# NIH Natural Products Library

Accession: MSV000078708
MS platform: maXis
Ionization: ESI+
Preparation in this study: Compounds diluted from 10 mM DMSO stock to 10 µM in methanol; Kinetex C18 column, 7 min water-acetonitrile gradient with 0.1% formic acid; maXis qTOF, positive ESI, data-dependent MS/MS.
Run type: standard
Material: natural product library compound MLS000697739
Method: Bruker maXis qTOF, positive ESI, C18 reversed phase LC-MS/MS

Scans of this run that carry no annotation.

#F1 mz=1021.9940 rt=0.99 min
mz	178.159	433.677	444.818	445.805	502.043	580.642	590.747	625.611	647.747	717.689	920.210	944.012	944.964	948.663
Relative	4	23	20	23	4	19	25	16	15	29	26	100	32	11

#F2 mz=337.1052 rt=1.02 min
mz	101.952	134.953	178.995	179.962	197.966	209.082	224.156	261.838	262.870	271.058	293.048
Relative	100	32	33	41	51	43	24	31	34	64	5

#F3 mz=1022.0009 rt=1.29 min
mz	287.045	423.430	459.883	562.697	566.637	607.171	671.851	687.693	818.527	925.567	938.143	942.818	943.991	944.060	944.181	944.985	980.863	989.960
Relative	36	51	38	45	28	42	46	22	29	35	21	27	100	34	14	71	21	11

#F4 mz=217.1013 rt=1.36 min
mz	140.920	156.967	157.062	184.953	196.923	204.918
Relative	100	27	42	25	38	38

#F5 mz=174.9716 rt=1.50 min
mz	138.956	140.953	156.960	160.097
Relative	53	42	100	45

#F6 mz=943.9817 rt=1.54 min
mz	227.051	431.909	502.898	713.697	720.823	746.651	785.829	880.198	922.839	943.991
Relative	4	14	22	22	17	27	22	14	14	100

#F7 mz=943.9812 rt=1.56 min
mz	450.824	452.885	527.768	613.820	649.694	720.684	748.103	755.098	777.083	792.169	832.916	943.974
Relative	80	35	35	56	69	37	39	98	44	33	9	100

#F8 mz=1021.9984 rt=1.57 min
mz	442.295	454.211	499.868	528.505	532.649	568.543	690.865	775.869	805.653	844.727	858.626	885.710	901.052	944.000	944.967	945.024
Relative	17	35	5	32	31	10	26	33	35	27	27	46	18	100	34	55

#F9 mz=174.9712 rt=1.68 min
mz	135.052	156.968	157.929	174.971
Relative	33	36	41	100

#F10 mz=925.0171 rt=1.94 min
mz	166.032	185.950	245.010	267.101	352.002	411.391	453.965	545.942	565.974	593.488	677.966	678.118	790.003	791.005	899.995	922.011	923.027	925.017
Relative	5	5	5	6	5	5	5	5	7	5	11	5	22	5	5	100	31	8

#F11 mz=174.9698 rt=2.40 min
mz	120.941	138.955	139.943	147.814	156.959	174.973
Relative	38	100	44	6	57	41

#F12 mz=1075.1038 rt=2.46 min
mz	154.097	157.086	410.857	445.250	579.706	627.753	803.834	813.750	943.948	944.003	944.052	978.539	978.582	1013.270	1065.418
Relative	100	42	25	33	30	6	42	22	29	26	34	13	25	17	28

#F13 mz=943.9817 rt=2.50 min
mz	449.426	492.000	610.845	668.594	719.765	761.033	767.591	781.872	924.767	943.995
Relative	36	32	42	24	36	42	44	40	31	100

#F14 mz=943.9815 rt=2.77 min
mz	360.064	427.023	510.037	661.665	762.702	795.690	921.996	922.989	943.970
Relative	42	5	15	30	23	18	33	36	100

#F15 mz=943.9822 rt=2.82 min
mz	110.089	154.091	171.073	438.886	540.760	553.848	618.737	642.294	669.651	678.248	682.775	767.648	772.253	807.785	814.019	814.592	899.404	901.997
Relative	24	95	85	12	63	59	61	59	68	83	71	88	12	88	73	59	51	100

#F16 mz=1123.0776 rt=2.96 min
mz	176.036	202.082	204.069	268.981	272.834	379.373	525.973	546.109	759.211	851.572	898.592	908.223	912.607	919.950	943.986	972.734	995.033
Relative	29	100	27	24	8	4	41	4	39	37	33	23	15	17	32	13	34

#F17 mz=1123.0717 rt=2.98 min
mz	202.085	464.878	631.685	662.833	683.207	780.877	798.556	868.915	880.747	943.995	944.103	994.004	1006.656	1010.923	1092.425	1108.190	1108.435
Relative	100	14	36	39	5	26	40	36	27	19	22	40	29	31	22	5	42

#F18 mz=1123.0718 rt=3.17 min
mz	187.176	201.100	202.084	205.097	558.880	583.806	648.837	677.957	728.833	743.819	744.205	867.642	896.618	908.708	923.146	943.992	944.976	945.956
Relative	24	16	100	19	16	15	16	21	15	25	20	17	20	14	19	26	18	16

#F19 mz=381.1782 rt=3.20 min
mz	119.086	180.046	201.041	202.078	202.200	238.988	280.853	313.198	359.237
Relative	30	26	35	100	18	46	41	43	53

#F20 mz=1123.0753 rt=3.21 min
mz	158.963	168.063	202.086	202.138	203.087	205.057	506.027	678.838	743.722	780.760	795.695	827.634	943.967	944.646	944.970	945.019	1003.864	1093.490
Relative	13	18	100	20	22	13	14	17	10	10	14	10	37	11	13	9	9	9

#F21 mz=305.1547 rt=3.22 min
mz	116.939	212.853	214.905	245.899	305.156
Relative	40	4	37	34	100

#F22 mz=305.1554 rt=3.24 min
mz	124.342	135.984	188.032
Relative	7	100	55

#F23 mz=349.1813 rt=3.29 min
mz	144.082	174.027	175.917	216.909	240.915	288.213	316.869	328.751	347.120	347.205	349.185
Relative	33	53	41	51	58	46	45	24	42	19	100

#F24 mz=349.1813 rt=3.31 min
mz	101.942	149.939	154.904	156.997	171.101	183.966	196.948	222.036	227.956	241.085	248.870	260.950	261.121	295.212	349.185
Relative	41	5	35	27	43	43	31	52	49	52	43	36	36	10	100

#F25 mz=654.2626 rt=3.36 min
mz	142.919	180.990	196.049	211.045	227.043	236.031	237.038	241.054	292.901	309.119	318.998	439.157	445.792	467.038	472.145	475.841	489.219	654.267
Relative	40	56	37	49	56	49	58	43	56	37	37	40	45	52	50	39	46	100

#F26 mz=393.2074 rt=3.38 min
mz	134.890	149.021	160.992	161.061	188.106	198.067	211.754	214.013	214.984	235.784	238.973	258.272	262.086	271.979	280.984	309.164	371.138	393.213
Relative	13	18	4	12	18	18	7	6	5	11	13	11	14	6	15	14	12	100

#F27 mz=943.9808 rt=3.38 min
mz	164.065	300.940	358.996	462.079	464.972	466.084	537.792	541.838	554.944	579.827	603.758	660.938	722.673	737.834	739.148	829.708	830.741	943.987
Relative	23	45	34	23	26	24	35	22	22	33	27	20	32	25	19	34	19	100

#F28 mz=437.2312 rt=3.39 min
mz	149.014	259.082	265.104	271.858	301.012	320.856	416.005	435.270
Relative	100	43	72	22	63	54	93	63

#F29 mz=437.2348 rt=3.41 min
mz	97.102	140.955	142.049	158.026	188.119	228.988	266.197	271.930	306.855	341.245	376.965	423.254	437.236
Relative	14	7	12	10	9	14	13	10	7	9	9	10	100

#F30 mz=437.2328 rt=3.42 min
mz	177.910	200.928	213.984	224.910	226.052	245.967	262.973	266.938	288.152	326.352	341.227	360.854	378.865	379.978	385.804	387.765	396.289	437.236
Relative	11	9	12	9	10	6	9	10	10	4	11	7	8	13	10	7	7	100

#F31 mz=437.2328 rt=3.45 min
mz	171.930	200.909	221.053	224.928	244.948	269.945	288.991	297.038	299.836	316.391	319.151	321.152	335.140	343.798	357.396	395.802	400.293	402.906
Relative	8	66	52	100	62	54	56	44	54	70	48	46	52	44	64	61	56	33

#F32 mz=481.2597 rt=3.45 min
mz	141.050	179.993	199.200	265.922	282.986	283.921	293.825	306.852	352.121	357.211	364.824	427.706	431.075
Relative	40	79	87	60	85	77	100	62	65	85	52	87	62

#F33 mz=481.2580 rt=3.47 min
mz	129.110	156.079	160.993	162.938	172.095	173.096	197.997	215.087	216.924	278.109	300.364	309.056	425.420	437.258	451.526	460.387	461.062	481.265
Relative	8	8	10	9	12	7	10	5	10	10	6	7	5	5	11	7	6	100

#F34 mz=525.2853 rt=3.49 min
mz	97.068	136.081	155.078	176.015	233.936	262.960	295.027	305.978	306.873	322.156	399.899	446.857	448.752	456.930	464.792	521.287	523.092	525.292
Relative	13	11	13	13	15	9	9	10	11	15	9	12	12	10	9	8	9	100

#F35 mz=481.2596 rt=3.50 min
mz	140.955	147.028	167.121	213.086	262.925	267.170	270.930	274.028	284.934	333.150	358.032	435.258	481.266
Relative	26	31	41	4	29	30	36	34	22	44	33	32	100

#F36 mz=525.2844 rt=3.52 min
mz	126.890	178.889	243.098	255.173	269.046	269.948	277.144	281.031	303.008	308.367	325.041	326.942	344.813	427.108	451.674	462.114	522.155	525.288
Relative	7	10	10	9	6	6	9	7	3	10	7	11	5	7	5	8	6	100

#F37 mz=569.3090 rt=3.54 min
mz	121.895	137.924	158.971	160.917	185.120	250.880	266.912	268.962	334.768	360.820	371.410	392.834	398.384	435.067	460.207	466.350	565.955	569.315
Relative	16	11	21	13	14	16	15	14	16	14	16	14	17	15	12	12	11	100

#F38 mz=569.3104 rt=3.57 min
mz	137.924	152.949	153.896	211.231	244.892	244.951	273.897	286.812	287.116	295.876	327.208	388.872	414.951	425.822	491.943	498.290	567.320	569.314
Relative	18	16	17	22	20	17	22	20	15	25	14	15	18	19	14	16	16	100

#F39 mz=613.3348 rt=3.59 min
mz	170.966	236.151	239.900	256.909	281.051	307.672	312.945	316.926	335.035	346.423	385.234	390.396	396.951	410.927	434.764	506.193	563.652	613.337
Relative	11	17	11	14	12	14	13	16	12	13	16	20	12	11	17	18	13	100

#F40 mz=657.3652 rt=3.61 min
mz	113.061	126.169	250.899	291.072	343.860	381.198	403.953	412.231	427.894	438.507	441.287	471.890	508.807	558.231	569.322	654.365	655.363	657.360
Relative	14	18	15	17	16	11	21	4	2	8	14	10	16	17	14	9	20	100

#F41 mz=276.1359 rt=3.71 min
mz	107.853	151.917	178.982	189.920	194.029	212.920	224.835	231.092	235.087	238.924	243.107	248.895	259.095	273.113
Relative	91	69	85	53	27	82	98	62	18	100	76	80	75	36

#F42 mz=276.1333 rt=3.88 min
mz	111.089	141.022	181.931	186.904	193.909	203.041	215.031	218.942	229.075	231.089	240.106	259.092	259.942	261.175	262.118	273.113	273.887	274.068
Relative	89	64	40	39	34	70	56	54	59	59	58	100	55	65	69	38	54	49

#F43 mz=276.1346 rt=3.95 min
mz	120.996	132.039	162.943	170.942	171.073	176.882	185.210	188.073	188.978	192.231	194.037	201.923	216.973	235.216	257.074	258.087	272.093	273.093
Relative	63	81	93	68	96	100	70	65	74	70	89	74	79	100	81	84	72	63

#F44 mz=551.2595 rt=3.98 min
mz	115.954	138.080	172.079	172.113	174.131	175.137	273.097	302.109	333.126	352.132	352.170	379.118	384.968	394.461	427.227	459.858	549.295	551.262
Relative	45	60	55	43	68	52	52	58	100	46	65	51	49	61	44	56	60	60

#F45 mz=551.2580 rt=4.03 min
mz	174.129	175.124	194.934	208.026	214.932	250.921	259.073	301.104	302.103	303.118	318.003	318.110	333.124	334.125	348.972	351.128	423.144	498.942
Relative	100	27	24	31	28	25	32	22	21	64	28	23	58	34	33	23	27	26

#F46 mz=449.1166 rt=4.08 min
mz	110.978	134.066	148.985	184.996	185.045	188.109	207.097	250.143	265.932	268.097	272.062	280.074	289.069	290.080	320.076	330.030	387.225	439.083
Relative	17	19	15	16	20	16	15	15	18	19	15	16	17	100	15	15	18	15

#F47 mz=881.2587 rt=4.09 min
mz	157.030	226.888	290.080	291.081	292.078	319.069	320.094	331.343	353.050	451.915	452.133	452.262	453.133	453.211	454.150	455.139	559.172	561.037
Relative	4	5	15	10	4	5	5	4	6	4	100	6	19	4	7	4	5	5

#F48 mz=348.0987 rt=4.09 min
mz	105.045	118.063	120.086	132.051	133.079	133.108	157.999	161.104	162.116	163.121	172.084	198.877	225.902	284.156	321.905	343.711
Relative	44	38	49	24	48	47	35	45	100	42	33	32	65	38	38	5

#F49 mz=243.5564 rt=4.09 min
mz	115.080	128.988	131.952	134.064	163.004	164.890	165.048	172.007	181.019	189.131	190.019	192.921	199.152	208.029	227.103	230.034
Relative	34	29	24	55	35	33	36	29	39	40	100	16	31	33	35	34

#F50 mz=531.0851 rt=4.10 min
mz	94.982	110.974	151.833	163.009	170.992	191.016	203.007	219.019	294.030	306.063	307.052	322.037	324.053	341.164	402.083	402.210	507.179	528.624
Relative	47	43	47	55	50	49	58	100	48	53	50	43	74	43	51	53	48	50

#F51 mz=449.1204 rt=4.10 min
mz	108.039	134.061	170.997	190.017	202.012	219.010	229.126	237.027	250.086	268.113	270.102	290.078	306.054	324.053	342.070	363.821	421.966	440.251
Relative	19	24	19	20	17	19	22	20	19	22	18	100	24	24	40	18	19	18

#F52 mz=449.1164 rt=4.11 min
mz	106.068	107.048	157.000	171.000	182.998	185.038	201.009	221.058	235.176	250.085	251.087	268.094	269.099	290.079	306.051	324.051	324.085	437.162
Relative	22	24	25	41	25	26	64	29	27	80	27	77	39	100	41	55	31	25

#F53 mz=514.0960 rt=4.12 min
mz	110.982	143.001	160.993	172.006	202.005	203.998	208.031	215.110	219.018	237.030	306.058	310.085	319.069	325.066	333.074	342.084	352.080	497.250
Relative	58	52	75	48	61	59	75	58	100	52	50	62	49	46	51	59	52	48

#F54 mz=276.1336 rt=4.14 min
mz	99.049	110.975	134.058	147.016	152.900	162.075	172.006	190.023	193.890	194.093	216.944	219.027	231.098	233.066	258.081	272.098	273.061	273.102
Relative	53	44	50	52	43	40	100	39	42	39	43	42	41	39	39	48	39	57

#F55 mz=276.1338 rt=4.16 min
mz	107.049	144.034	168.086	205.080	208.027	219.097	229.076	231.097	250.091	254.172	257.078	258.078	259.085	260.100	261.019	273.105	273.166	274.110
Relative	27	28	19	29	28	27	19	25	29	19	25	55	100	25	26	28	19	25

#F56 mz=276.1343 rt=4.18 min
mz	134.112	169.082	184.004	219.107	229.075	230.086	233.023	248.979	253.095	258.079	259.088	261.071	270.095	271.085	272.055	273.069	273.104	274.101
Relative	24	25	23	25	47	72	23	28	23	44	100	24	27	31	24	36	72	32

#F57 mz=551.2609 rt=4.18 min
mz	174.132	175.131	259.105	300.136	302.108	302.156	303.074	318.101	333.125	334.121	337.962	350.089	379.134	390.077	438.261	468.200	532.245	551.261
Relative	100	34	32	35	88	34	32	32	48	60	35	32	72	34	34	36	36	78

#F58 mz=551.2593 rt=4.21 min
mz	174.129	175.126	244.179	248.910	265.954	284.236	302.105	302.887	318.096	318.127	330.087	333.121	334.135	335.142	351.136	352.146	444.193	451.167
Relative	100	24	14	13	15	15	75	13	17	15	13	27	13	15	27	13	25	14

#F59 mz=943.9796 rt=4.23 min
mz	222.149	243.940	277.329	413.250	512.932	515.934	525.060	549.733	558.212	586.662	603.944	607.716	635.803	647.702	679.751	722.341	801.500	943.990
Relative	40	32	51	51	36	49	34	38	30	37	59	35	41	31	37	35	44	100

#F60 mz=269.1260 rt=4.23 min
mz	112.085	175.021	205.085	211.065	216.065	230.080	230.925	232.082	233.073	241.094	244.066	245.069	253.183	257.079	258.075	259.087	260.084	261.014
Relative	57	41	48	46	41	53	46	61	70	45	63	81	49	100	89	53	41	51
